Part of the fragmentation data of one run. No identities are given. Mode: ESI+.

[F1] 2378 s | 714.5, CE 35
696.4:0.252 601.6:0.067 600.6:0.080 574.5:0.315 573.5:1.000 534.6:0.036

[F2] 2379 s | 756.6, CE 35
740.0:0.082 738.4:0.141 737.2:0.135 721.5:0.064 720.1:0.073 719.3:0.082 710.8:0.055 692.4:0.043
657.6:0.056 645.5:0.095 644.5:0.192 643.5:0.489 642.5:0.048 641.1:0.048 625.2:0.073 616.6:0.072
615.4:0.051 614.5:0.198 613.5:1.000 598.8:0.048 595.1:0.068 575.4:0.078 573.7:0.126 529.5:0.046
500.4:0.057 496.6:0.053 478.4:0.050 307.7:0.039

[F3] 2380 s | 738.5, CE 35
625.4:0.023 598.5:0.320 597.5:1.000

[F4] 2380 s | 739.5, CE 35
599.5:0.070 598.5:0.432 597.5:1.000

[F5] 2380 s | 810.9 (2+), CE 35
1223.8:0.024 1222.7:0.052 1221.7:0.069 1166.7:0.038 1165.6:0.114 1164.6:0.172 1066.5:0.049 1065.6:0.094
995.5:0.023 994.5:0.051 794.2:0.025 793.3:0.093 789.0:0.048 788.2:0.178 737.7:0.143 736.7:1.000
728.5:0.028 727.7:0.049 723.6:0.023 722.7:0.139 681.1:0.138 680.1:0.631 671.5:0.020 667.1:0.061
666.1:0.140 538.4:0.025 439.3:0.023 308.1:0.033

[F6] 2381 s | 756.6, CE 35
738.6:0.056 737.9:0.086 736.9:0.229 735.6:0.146 720.5:0.069 685.8:0.092 659.6:0.094 657.4:0.087
644.4:0.287 643.3:0.243 625.5:0.133 615.6:0.184 614.5:0.405 613.5:1.000 599.5:0.087 597.5:0.078
575.3:0.054 574.6:0.062 573.6:0.084 529.5:0.078 521.7:0.052 475.3:0.064 454.6:0.054 427.2:0.063
375.4:0.052 337.1:0.055 325.4:0.061 313.4:0.087

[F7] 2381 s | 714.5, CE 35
696.4:0.237 601.5:0.071 600.4:0.101 574.6:0.311 573.5:1.000 534.4:0.031

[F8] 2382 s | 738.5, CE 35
598.5:0.288 597.5:1.000

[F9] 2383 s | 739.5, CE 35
599.6:0.067 598.5:0.410 597.5:1.000

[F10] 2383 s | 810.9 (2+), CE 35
1358.6:0.028 1222.6:0.054 1221.7:0.095 1166.6:0.036 1165.6:0.085 1164.7:0.198 1067.7:0.027 1066.5:0.047
1065.6:0.093 995.6:0.028 994.5:0.045 794.1:0.041 793.3:0.109 789.0:0.036 788.1:0.146 780.4:0.026
737.6:0.195 736.6:1.000 728.6:0.030 727.8:0.040 723.6:0.024 722.7:0.179 681.1:0.135 680.1:0.568
666.6:0.085 665.9:0.118 626.3:0.020 456.3:0.024

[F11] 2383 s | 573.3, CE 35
562.4:0.077 555.2:1.000 545.8:0.080 544.0:0.084 543.3:0.153 542.3:0.236 541.4:0.077 540.5:0.053
537.2:0.128 495.5:0.039 489.7:0.050 484.2:0.078 477.4:0.041 409.6:0.041 319.2:0.040 317.4:0.109
313.6:0.102 275.6:0.065 261.4:0.053 244.4:0.060 235.2:0.066 225.5:0.056 221.2:0.059 215.1:0.058
213.4:0.046 199.2:0.040 187.4:0.039 180.1:0.038

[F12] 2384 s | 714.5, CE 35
696.4:0.215 695.7:0.027 601.5:0.091 600.5:0.110 574.5:0.345 573.5:1.000 534.5:0.056

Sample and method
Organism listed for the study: Glycine max
Mass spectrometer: LTQ-FT (Thermo Fisher Scientific)
Run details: cultivar: Koitozairai; tissue: green seed; organism: Glycine max
Dataset: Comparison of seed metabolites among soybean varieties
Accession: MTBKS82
